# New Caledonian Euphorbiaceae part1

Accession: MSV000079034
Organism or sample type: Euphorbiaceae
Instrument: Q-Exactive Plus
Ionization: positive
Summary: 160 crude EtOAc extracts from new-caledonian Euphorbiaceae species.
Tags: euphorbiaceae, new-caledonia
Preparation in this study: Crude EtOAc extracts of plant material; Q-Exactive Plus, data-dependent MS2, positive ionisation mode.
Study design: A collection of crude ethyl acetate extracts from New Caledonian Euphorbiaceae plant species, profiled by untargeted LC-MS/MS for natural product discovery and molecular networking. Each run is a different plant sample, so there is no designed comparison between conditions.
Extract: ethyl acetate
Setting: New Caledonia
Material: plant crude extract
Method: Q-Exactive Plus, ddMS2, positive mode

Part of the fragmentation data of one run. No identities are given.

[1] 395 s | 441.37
81.070=504,95.086=999,107.086=585,109.101=839,121.101=641,123.117=378,133.101=399,135.117=504,147.117=364,161.133=384

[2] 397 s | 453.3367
63.934=363,95.086=535,107.086=366,109.101=384,121.101=388,187.148=328,189.164=443,407.332=435,435.328=341,453.339=999

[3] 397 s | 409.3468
95.086=999,107.086=693,109.102=660,121.101=818,135.117=573,149.133=607,177.164=852,189.164=835,203.179=816,205.159=689

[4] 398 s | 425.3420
81.070=426,95.086=483,109.102=999,121.101=325,123.117=832,135.117=288,137.133=182,199.148=196,213.164=163,379.336=210

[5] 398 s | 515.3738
81.071=419,95.086=974,107.086=686,109.101=767,121.101=999,135.117=508,147.117=506,177.164=819,187.148=400,189.164=561

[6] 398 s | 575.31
137.060=41,163.076=65,175.075=41,193.050=26,217.123=92,235.133=202,236.137=43,245.118=31,263.128=999,264.131=246

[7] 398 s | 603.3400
137.060=37,163.075=53,175.075=28,193.050=30,217.123=80,235.133=210,236.136=39,245.117=60,263.128=999,264.131=201

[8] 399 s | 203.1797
95.086=458,105.070=447,107.086=316,109.102=389,119.086=470,121.102=244,133.102=570,147.117=772,161.133=390,203.180=999

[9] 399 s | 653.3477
478.203=172,509.259=154,538.224=267,553.246=468,554.254=268,569.278=709,571.263=189,587.290=999,588.291=147,589.305=543

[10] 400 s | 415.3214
95.086=999,107.086=504,109.101=628,121.101=610,135.117=708,149.133=500,159.117=485,173.132=619,177.127=557,191.143=838

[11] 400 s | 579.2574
95.086=25,151.039=118,152.043=43,153.055=61,317.136=999,318.140=84

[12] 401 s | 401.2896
57.071=999,71.086=913,81.070=492,83.086=378,85.102=592,95.086=823,97.029=947,99.044=298,109.101=410,283.263=262

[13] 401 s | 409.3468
95.086=449,107.086=286,109.101=322,121.101=342,133.101=364,135.117=238,147.117=300,177.164=249,189.164=999,203.179=290

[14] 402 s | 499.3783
95.086=961,97.102=885,107.086=740,109.101=617,119.086=645,121.101=741,125.096=674,147.117=678,187.148=755,189.164=999

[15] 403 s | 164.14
72.938=163,90.948=60,107.086=19,113.964=644,115.943=15,131.974=163,164.143=999

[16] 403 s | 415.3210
81.070=528,95.086=906,109.101=579,121.101=730,135.117=864,149.132=631,159.117=584,173.132=639,177.127=600,191.143=999

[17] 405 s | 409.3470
81.070=591,95.086=999,107.086=636,109.101=769,121.101=692,135.117=507,147.117=508,149.132=602,189.164=966,203.180=622

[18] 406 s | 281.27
55.055=323,57.071=344,67.055=484,69.070=780,81.070=999,83.086=743,95.086=987,97.101=521,109.101=594,123.117=359

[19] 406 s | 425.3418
69.070=599,81.070=559,89.060=944,95.086=999,107.086=712,109.101=821,121.101=801,135.117=537,161.133=638,201.164=746

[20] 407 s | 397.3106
95.086=173,107.086=109,109.101=120,119.086=128,121.101=175,133.101=147,135.117=148,147.117=430,161.133=999,191.180=203

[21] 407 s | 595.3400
480.217=215,495.241=310,496.247=200,511.272=671,512.275=109,513.252=59,529.283=999,530.286=170,531.298=418,532.302=62

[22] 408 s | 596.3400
480.217=280,495.241=398,496.247=358,511.273=801,512.276=415,513.268=330,529.284=999,530.287=591,531.292=679,532.302=254

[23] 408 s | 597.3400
482.214=205,496.243=216,497.241=392,498.245=213,512.276=299,513.269=710,530.287=478,531.280=999,532.296=275,533.295=416

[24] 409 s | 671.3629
63.907=152,63.910=48,245.063=869,449.288=503,450.294=39,467.299=999,468.302=110,509.310=21,671.359=49

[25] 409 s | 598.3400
482.214=284,497.237=396,498.243=392,513.269=755,514.271=488,515.268=225,531.280=999,532.283=688,533.292=539,534.298=242

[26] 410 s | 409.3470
95.086=737,107.086=599,109.102=449,121.101=610,149.133=637,163.148=417,175.148=444,177.164=943,203.180=999,205.159=680

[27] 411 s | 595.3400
63.967=107,480.217=197,495.241=318,496.248=208,511.272=753,512.277=110,529.283=999,530.287=183,531.299=468,532.301=83

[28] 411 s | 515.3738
81.071=327,95.086=602,109.102=487,121.102=572,133.101=333,135.117=357,177.164=551,189.164=521,203.179=999,205.159=668

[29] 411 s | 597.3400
482.213=210,496.240=204,497.238=356,498.244=204,512.276=313,513.269=703,530.285=439,531.279=999,532.297=257,533.295=483

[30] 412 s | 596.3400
480.218=251,495.241=426,496.246=401,511.272=749,512.275=487,513.267=303,529.283=999,530.287=606,531.291=742,532.301=264

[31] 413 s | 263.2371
67.055=715,69.070=243,81.070=998,93.070=233,95.086=999,109.101=574,121.101=230,123.117=272,245.226=225,263.237=238

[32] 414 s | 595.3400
64.049=82,317.179=87,480.218=196,495.241=318,496.247=234,511.272=701,512.275=136,529.283=999,530.286=166,531.299=513

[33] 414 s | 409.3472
95.086=999,107.086=813,109.101=619,121.101=630,133.101=455,149.133=512,175.148=459,177.164=901,203.180=609,205.159=744

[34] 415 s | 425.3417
81.071=635,95.086=999,107.086=335,109.102=552,121.102=393,123.117=353,133.101=321,135.117=416,137.133=528,201.164=382

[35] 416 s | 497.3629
81.071=527,93.070=462,95.086=999,107.086=700,109.102=706,119.086=435,121.102=797,135.117=562,147.117=436,497.357=474

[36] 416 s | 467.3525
81.070=466,95.086=999,107.086=709,109.102=572,121.102=837,133.101=345,135.117=385,147.117=319,177.164=392,189.164=418

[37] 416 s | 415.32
95.086=940,107.086=605,109.102=687,121.101=700,133.101=436,135.117=999,147.117=477,177.127=373,177.164=426,195.138=376

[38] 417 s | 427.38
81.070=690,95.086=999,96.089=340,107.086=283,109.101=478,121.101=295,123.117=306,135.117=292,137.133=546,138.136=320

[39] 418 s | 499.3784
81.071=332,95.086=741,107.086=447,109.102=500,121.101=509,133.101=250,135.117=264,145.101=244,177.164=408,499.379=999

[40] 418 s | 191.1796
69.071=211,83.086=131,93.070=180,95.086=613,107.086=372,109.102=309,121.101=686,135.117=616,149.133=154,191.180=999

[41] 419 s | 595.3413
262.086=249,294.076=474,449.234=262,450.243=252,451.252=273,465.267=742,467.283=999,511.273=310,529.284=220,531.299=390

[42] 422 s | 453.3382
95.086=205,121.102=215,163.112=371,187.149=230,205.159=999,215.143=387,229.159=856,233.154=655,247.170=279,435.327=389

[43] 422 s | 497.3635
81.071=712,95.086=999,107.086=247,109.102=507,121.102=301,123.117=453,133.102=243,135.117=252,137.133=722,201.164=378

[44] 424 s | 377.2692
67.055=704,79.055=652,81.070=893,93.070=999,95.086=868,107.086=659,109.102=373,121.101=691,135.117=667,149.133=393

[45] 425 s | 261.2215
67.055=546,79.055=625,81.070=726,93.070=999,95.086=666,107.086=809,121.101=876,135.117=650,149.133=345,261.221=463

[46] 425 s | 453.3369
81.070=825,95.086=999,107.086=736,109.102=668,121.101=815,133.101=815,147.117=554,175.148=619,187.148=584,201.164=684

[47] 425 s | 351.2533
81.071=63,91.055=92,93.070=232,107.086=413,119.086=125,121.065=125,133.101=543,135.117=227,161.096=495,179.107=999

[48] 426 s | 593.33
63.935=153,140.001=150,145.016=392,168.032=999,186.043=100,209.084=117,393.173=149,395.190=135,397.206=153,413.199=156

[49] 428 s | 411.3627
81.070=744,95.086=999,107.086=667,109.101=891,121.101=691,135.117=734,161.132=452,189.164=520,229.195=686,327.078=527

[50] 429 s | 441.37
81.070=533,95.086=999,107.086=539,109.101=905,119.086=385,121.101=532,123.117=492,133.101=501,135.117=546,147.117=508

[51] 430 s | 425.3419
81.070=620,95.086=999,107.086=674,109.101=659,121.101=589,133.101=526,135.117=547,147.117=461,187.148=426,189.164=598

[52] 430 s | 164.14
64.086=16,72.938=199,90.948=82,99.948=18,107.086=20,113.964=723,115.943=16,131.974=185,140.984=15,164.143=999

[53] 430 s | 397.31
81.070=132,95.086=196,107.086=120,109.101=148,121.101=176,133.101=153,135.117=157,147.117=422,161.132=999,191.179=200

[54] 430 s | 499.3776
81.070=754,95.086=989,107.086=336,109.101=504,121.101=342,123.117=411,133.101=300,135.117=310,137.132=803,499.382=999

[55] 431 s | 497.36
81.070=532,95.086=999,107.086=621,109.101=592,119.086=518,121.101=511,133.101=605,135.117=549,189.164=747,201.164=550

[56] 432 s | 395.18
57.071=45,64.082=58,69.070=40,81.070=47,89.060=40,95.086=48,98.097=999,109.101=46,182.154=163,311.117=519

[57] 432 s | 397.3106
81.070=149,95.086=220,109.101=180,121.101=197,133.101=169,135.117=175,147.117=479,161.132=999,162.136=198,191.179=205

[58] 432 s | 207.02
115.964=999,116.973=31,133.975=230,156.991=23,176.083=127,184.001=28

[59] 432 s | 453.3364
95.086=999,107.086=628,109.101=670,119.086=538,121.101=522,135.116=494,175.148=582,187.148=504,189.164=523,201.164=473

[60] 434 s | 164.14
72.938=198,90.948=78,99.949=24,113.964=758,115.943=19,131.974=191,133.954=17,140.984=16,154.990=17,164.143=999
